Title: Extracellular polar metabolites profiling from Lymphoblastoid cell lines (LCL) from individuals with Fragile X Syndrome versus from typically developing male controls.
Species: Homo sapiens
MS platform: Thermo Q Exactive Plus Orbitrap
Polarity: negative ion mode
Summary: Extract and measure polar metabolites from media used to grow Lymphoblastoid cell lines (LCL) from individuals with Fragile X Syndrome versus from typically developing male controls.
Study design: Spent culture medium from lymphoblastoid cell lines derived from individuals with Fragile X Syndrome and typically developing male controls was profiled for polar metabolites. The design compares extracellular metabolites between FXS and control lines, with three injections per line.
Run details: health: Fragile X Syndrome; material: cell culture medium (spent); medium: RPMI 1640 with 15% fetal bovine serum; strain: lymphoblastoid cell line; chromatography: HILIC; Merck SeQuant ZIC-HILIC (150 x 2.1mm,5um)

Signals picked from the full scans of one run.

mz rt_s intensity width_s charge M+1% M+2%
211.133 128 7.2e4 7 - - -
125.071 128 6.1e4 7 - - -
332.174 128 4.9e4 4 - - -
285.207 128 4.7e4 10 - - -
457.236 128 4.6e4 10 1 31 -
371.059 128 5.0e4 9 - - -
483.170 129 2.6e5 7 1 31 -
169.123 129 1.6e5 10 - - -
320.102 130 2.4e5 20 2 39 -
272.124 130 1.5e5 8 2 33 -
579.391 130 8.6e4 10 1 38 -
604.330 130 5.8e4 10 1 33 -
117.020 131 3.3e5 6 - - -
201.089 131 1.6e5 13 - - -
218.104 131 1.5e5 14 - - -
115.014 131 1.4e5 6 - - -
97.003 131 1.3e5 13 - - -
118.004 131 1.2e5 13 - - -
197.083 131 9.8e4 42 - - -
189.041 131 9.4e4 14 - - -
253.145 131 9.2e4 8 - - -
122.054 131 8.4e4 13 - - -
123.066 131 8.4e4 16 - - -
269.116 131 8.3e4 9 - - -
155.045 131 7.8e4 13 - - -
108.044 131 7.6e4 17 - - -
92.013 131 7.4e4 6 - - -
112.050 131 7.0e4 6 - - -
137.054 131 6.8e4 20 - - -
168.041 131 6.8e4 20 - - -
178.073 131 6.7e4 39 - - -
126.030 131 6.2e4 9 - - -
216.052 131 6.0e4 12 - - -
173.117 131 5.8e4 10 - - -
192.088 131 5.3e4 6 - - -
234.100 131 5.2e4 4 - - -
250.085 131 5.2e4 4 - - -
285.111 131 5.1e4 4 - - -
221.068 131 5.0e4 4 - - -
72.008 131 5.0e4 6 - - -
173.065 131 5.0e4 10 - - -
171.030 131 5.0e4 11 - - -
107.060 131 4.4e4 12 - - -
226.092 131 4.3e4 4 - - -
155.082 131 4.2e4 10 - - -
353.233 131 4.7e4 13 1 22 -
165.040 132 3.9e5 10 - - -
199.006 132 7.3e4 6 - - -
172.133 132 7.2e4 6 - - -
115.002 132 5.3e4 13 - - -
185.118 132 5.2e4 13 - - -
395.066 132 5.1e4 9 - - -
445.296 132 4.9e4 10 - - -
164.115 132 4.7e4 12 - - -
496.274 132 4.3e4 10 1 46 -
396.087 134 3.0e5 6 1 15 -
117.033 134 2.7e5 7 - - -
273.133 134 2.3e5 7 2 28 -
418.069 134 2.2e5 7 1 22 -
437.268 134 1.7e5 9 1 30 -
171.059 134 1.7e5 7 - - -
435.252 134 1.4e5 13 - - -
193.048 134 1.2e5 7 - - -
389.027 134 1.2e5 6 - - -
110.999 134 1.0e5 41 - - -
407.221 134 7.7e4 9 1 25 -
174.055 134 6.5e4 6 - - -
135.944 134 6.3e4 16 - - -
94.037 134 5.9e4 19 - - -
227.979 134 5.6e4 4 - - -
199.133 134 5.6e4 10 - - -
257.176 134 5.5e4 9 - - -
92.994 134 4.8e4 11 - - -
296.082 134 4.3e4 6 - - -
333.593 134 4.0e5 14 - - -
355.074 134 1.6e5 7 1 21 -
474.134 134 1.1e5 7 1 23 -
417.074 134 1.1e5 7 - - -
410.240 134 8.0e4 11 - - -
689.173 134 6.2e4 6 - - -
432.312 134 5.7e4 9 - - -
158.060 135 1.5e5 6 - - -
155.107 135 1.5e5 10 - - -
114.037 135 1.3e5 11 - - -
536.150 135 5.0e4 7 - - -
146.024 135 4.4e4 7 - - -
334.591 135 4.3e4 6 - - -
277.018 135 1.6e5 7 1 20 -
582.342 135 1.3e5 9 1 35 -
236.038 135 8.4e4 6 - - -
492.127 135 6.0e4 11 - - -
570.342 135 4.4e4 10 - - -
305.097 137 1.1e5 7 - - -
329.234 137 6.5e4 14 - - -
288.620 137 6.3e4 7 - - -
409.236 137 3.6e5 11 - - -
246.077 137 7.9e4 7 - - -
288.255 137 6.4e4 7 - - -
329.650 137 5.6e4 7 - - -
407.038 138 1.4e5 6 1 21 -
